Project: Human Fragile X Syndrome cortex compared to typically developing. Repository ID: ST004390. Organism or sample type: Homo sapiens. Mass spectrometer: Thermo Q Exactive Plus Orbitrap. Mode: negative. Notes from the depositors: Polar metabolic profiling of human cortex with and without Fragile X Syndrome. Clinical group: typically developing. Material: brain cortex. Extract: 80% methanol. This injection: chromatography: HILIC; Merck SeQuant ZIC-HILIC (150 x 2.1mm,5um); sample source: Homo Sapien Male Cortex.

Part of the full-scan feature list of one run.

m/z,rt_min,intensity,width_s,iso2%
158.071,0.25,3.7e4,9,-
135.067,0.25,3.7e4,6,-
156.056,0.25,3.7e4,7,-
174.078,0.25,3.7e4,6,-
203.093,0.25,3.6e4,6,-
162.078,0.25,3.5e4,4,-
191.057,0.25,3.5e4,6,-
120.019,0.25,3.5e4,6,-
252.100,0.25,3.4e4,3,-
228.089,0.25,3.4e4,6,-
196.062,0.25,3.3e4,6,-
138.030,0.25,3.0e4,6,-
116.071,0.30,2.6e5,6,-
115.075,0.35,1.9e5,15,-
88.039,0.38,2.8e5,15,-
116.071,0.38,2.8e5,7,-
136.051,0.42,1.1e5,7,-
183.067,0.42,5.7e4,6,-
156.056,0.42,4.6e4,6,-
190.073,0.42,4.6e4,6,-
225.089,0.42,4.2e4,6,-
188.093,0.42,3.2e4,6,-
149.060,0.45,3.2e4,29,-
143.107,0.52,2.5e5,7,-
225.089,0.55,4.4e4,3,-
121.028,0.57,2.3e5,31,-
135.044,0.60,3.4e4,73,-
143.107,0.62,2.5e5,7,-
132.056,0.62,2.4e5,6,-
91.029,0.72,3.3e5,13,-
134.035,0.72,2.9e5,9,-
148.051,0.72,2.6e5,7,-
130.040,0.72,2.5e5,10,-
131.035,0.72,2.5e5,7,-
105.045,0.72,2.3e5,18,-
120.056,0.72,2.3e5,23,-
136.051,0.72,2.3e5,9,-
171.067,0.72,2.2e5,23,-
122.035,0.72,2.1e5,6,-
121.051,0.72,2.0e5,10,-
